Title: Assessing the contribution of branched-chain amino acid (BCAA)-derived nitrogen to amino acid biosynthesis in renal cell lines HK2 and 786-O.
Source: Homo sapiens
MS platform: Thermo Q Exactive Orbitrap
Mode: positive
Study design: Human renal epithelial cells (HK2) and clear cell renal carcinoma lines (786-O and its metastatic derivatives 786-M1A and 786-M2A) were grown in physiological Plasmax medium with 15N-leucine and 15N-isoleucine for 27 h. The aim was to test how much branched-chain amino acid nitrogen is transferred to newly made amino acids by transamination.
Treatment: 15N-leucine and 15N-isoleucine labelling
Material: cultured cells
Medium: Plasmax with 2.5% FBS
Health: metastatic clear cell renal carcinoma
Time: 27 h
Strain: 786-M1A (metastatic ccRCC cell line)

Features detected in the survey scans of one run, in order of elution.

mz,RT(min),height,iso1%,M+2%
145.985,0.59,4.1e5,-,-
98.984,0.78,6.1e5,-,-
235.912,0.93,1.0e6,-,-
146.165,0.93,7.4e5,-,-
103.955,0.93,2.7e5,-,-
216.066,1.35,6.6e5,-,-
250.050,1.35,5.1e5,-,-
193.094,1.35,2.9e5,-,-
342.201,1.35,1.7e5,-,-
212.084,1.35,1.4e5,-,-
275.103,1.35,1.2e5,-,-
212.086,1.35,1.0e5,-,-
475.295,1.37,9.6e5,29,-
339.288,1.37,6.3e5,-,-
578.359,1.37,3.7e5,-,-
627.533,1.37,3.2e5,-,-
603.532,1.37,2.7e5,59,-
385.273,1.37,2.0e5,-,-
577.517,1.37,1.7e5,-,-
212.127,1.37,8.9e4,-,-
460.292,1.39,2.3e5,-,-
504.319,1.39,1.9e5,-,-
629.548,1.39,1.4e5,-,-
663.451,1.41,1.2e6,53,-
628.192,1.41,8.0e5,53,39
702.210,1.41,4.4e5,69,-
744.508,1.41,3.5e5,84,-
684.201,1.41,2.9e5,-,-
534.355,1.41,2.4e5,-,-
419.314,1.41,2.2e5,-,-
464.372,1.41,2.1e5,-,-
703.211,1.41,2.1e5,-,-
552.195,1.41,2.0e5,-,-
674.460,1.43,9.7e5,39,-
463.129,1.43,9.6e5,38,-
422.325,1.43,7.1e5,32,-
391.256,1.43,6.7e5,-,-
113.132,1.43,5.2e5,-,-
690.457,1.43,4.5e5,-,-
700.483,1.43,4.1e5,61,-
445.119,1.43,3.9e5,-,-
638.401,1.43,3.6e5,-,-
714.501,1.43,3.4e5,-,-
682.929,1.43,3.3e5,108,-
722.996,1.43,3.3e5,-,-
722.506,1.43,3.1e5,55,-
639.408,1.43,3.0e5,-,-
190.071,1.43,2.8e5,-,-
436.325,1.43,2.5e5,-,-
494.171,1.43,2.5e5,-,-
628.425,1.43,2.3e5,-,-
673.457,1.43,2.3e5,-,-
612.159,1.43,1.8e5,-,-
704.209,1.43,1.8e5,-,-
452.321,1.45,9.6e5,-,-
609.397,1.45,9.5e5,56,-
167.033,1.45,9.3e5,-,-
716.519,1.45,9.3e5,49,-
480.155,1.45,9.2e5,34,23
371.100,1.45,9.2e5,27,-
742.534,1.45,8.3e5,49,-
565.372,1.45,7.0e5,47,-
610.182,1.45,6.9e5,55,-
654.439,1.45,6.4e5,34,-
121.028,1.45,5.7e5,-,-
618.398,1.45,4.9e5,-,-
449.336,1.45,4.5e5,-,-
512.341,1.45,4.5e5,-,-
740.519,1.45,4.1e5,66,-
466.336,1.45,4.1e5,-,-
661.421,1.45,3.8e5,-,-
540.372,1.45,3.8e5,-,-
614.481,1.45,3.7e5,-,-
704.439,1.45,3.7e5,53,-
490.387,1.45,3.6e5,-,-
658.472,1.45,3.6e5,-,-
436.340,1.45,3.5e5,-,-
407.226,1.45,3.5e5,-,-
740.554,1.45,3.4e5,-,-
490.328,1.45,3.3e5,55,-
705.448,1.45,3.1e5,73,-
699.468,1.45,3.1e5,-,-
690.504,1.45,3.0e5,-,-
480.351,1.45,2.7e5,-,-
617.395,1.45,2.7e5,-,-
97.820,1.45,2.6e5,-,-
450.340,1.45,2.6e5,-,-
406.352,1.45,2.4e5,-,-
601.402,1.45,2.3e5,-,-
658.507,1.45,2.3e5,-,-
450.377,1.45,2.3e5,-,-
735.458,1.45,2.2e5,-,-
579.388,1.45,2.2e5,-,-
466.299,1.45,1.8e5,-,-
501.342,1.45,1.5e5,-,-
297.081,1.48,9.9e5,-,-
742.490,1.48,8.8e5,36,-
359.163,1.48,8.7e5,30,-
408.294,1.48,8.6e5,21,-
702.502,1.48,8.3e5,43,-
742.570,1.48,7.7e5,53,-
378.320,1.48,7.6e5,-,-
587.385,1.48,7.6e5,66,-
184.073,1.48,7.6e5,-,-
364.268,1.48,7.5e5,-,-
223.063,1.48,7.4e5,-,-
81.505,1.48,6.5e5,-,-
726.500,1.48,6.4e5,46,-
526.393,1.48,6.3e5,-,-
690.540,1.48,6.1e5,39,-
422.346,1.48,5.8e5,-,-
81.504,1.48,5.6e5,-,-
378.283,1.48,5.3e5,-,-
711.469,1.48,4.9e5,66,-
261.148,1.48,4.7e5,-,-
689.453,1.48,4.6e5,-,-
543.359,1.48,4.6e5,-,-
422.310,1.48,4.4e5,-,-
667.441,1.48,4.3e5,74,-
669.420,1.48,4.3e5,-,-
570.419,1.48,4.1e5,-,-
406.137,1.48,4.1e5,-,-
692.554,1.48,4.0e5,-,-
610.415,1.48,4.0e5,-,-
392.184,1.48,4.0e5,-,-
468.388,1.48,3.9e5,-,-
660.413,1.48,3.9e5,-,-
468.315,1.48,3.9e5,-,-
510.399,1.48,3.8e5,-,-
81.170,1.48,3.6e5,-,-
647.406,1.48,3.5e5,-,-
616.388,1.48,3.3e5,-,-
614.445,1.48,3.3e5,-,-
570.455,1.48,3.2e5,-,-
645.429,1.48,3.1e5,75,-
429.371,1.48,3.1e5,-,-
594.375,1.48,3.0e5,-,-
623.415,1.48,3.0e5,-,-
510.362,1.48,3.0e5,-,-
81.169,1.48,2.9e5,-,-
584.397,1.48,2.7e5,-,-
738.537,1.48,2.6e5,-,-
713.445,1.48,2.5e5,-,-
688.523,1.48,2.3e5,-,-
556.440,1.48,2.3e5,-,-
595.382,1.48,2.2e5,-,-
554.424,1.48,1.6e5,-,-
482.367,1.50,1.1e6,24,-
556.302,1.50,6.4e5,-,-
678.468,1.50,5.9e5,-,-
692.519,1.50,5.8e5,43,-
333.262,1.50,5.5e5,-,-
431.351,1.50,5.0e5,-,-
424.362,1.50,4.9e5,-,-
466.372,1.50,4.6e5,-,-
733.481,1.50,4.3e5,76,-
255.231,1.50,4.2e5,-,-
424.253,1.50,3.9e5,-,-
682.427,1.50,3.6e5,-,-
376.189,1.50,3.4e5,-,-
572.362,1.50,3.2e5,-,-
319.174,1.50,3.1e5,-,-
246.151,1.50,3.1e5,-,-
336.310,1.50,3.0e5,-,-
636.421,1.50,2.8e5,-,-
521.346,1.50,2.7e5,-,-
205.085,1.50,2.6e5,-,-
686.430,1.50,2.6e5,-,-
183.137,1.50,2.3e5,-,-
378.247,1.50,2.2e5,-,-
674.431,1.50,2.2e5,-,-
528.335,1.50,2.0e5,-,-
361.221,1.50,2.0e5,-,-
554.286,1.52,1.1e6,30,-
738.444,1.52,5.5e5,-,-
289.236,1.52,5.1e5,-,-
171.137,1.52,5.0e5,-,-
326.304,1.52,4.8e5,-,-
380.190,1.52,3.9e5,-,-
657.384,1.52,3.7e5,-,-
662.436,1.52,3.5e5,-,-
512.414,1.52,3.3e5,-,-
377.288,1.52,3.1e5,-,-
576.340,1.52,3.0e5,-,-
306.263,1.52,3.0e5,-,-
124.999,1.52,2.9e5,-,-
366.284,1.52,2.8e5,-,-
410.310,1.52,2.4e5,-,-
440.282,1.52,2.4e5,-,-
328.320,1.52,2.3e5,-,-
275.257,1.52,2.2e5,-,-
566.389,1.52,2.2e5,-,-
426.305,1.52,2.2e5,-,-
558.316,1.52,2.0e5,-,-
332.118,1.52,1.9e5,-,-
694.419,1.54,8.4e5,88,-
689.556,1.54,7.4e5,-,-
417.335,1.54,7.2e5,34,-
716.432,1.54,6.9e5,72,-
430.278,1.54,6.7e5,-,-
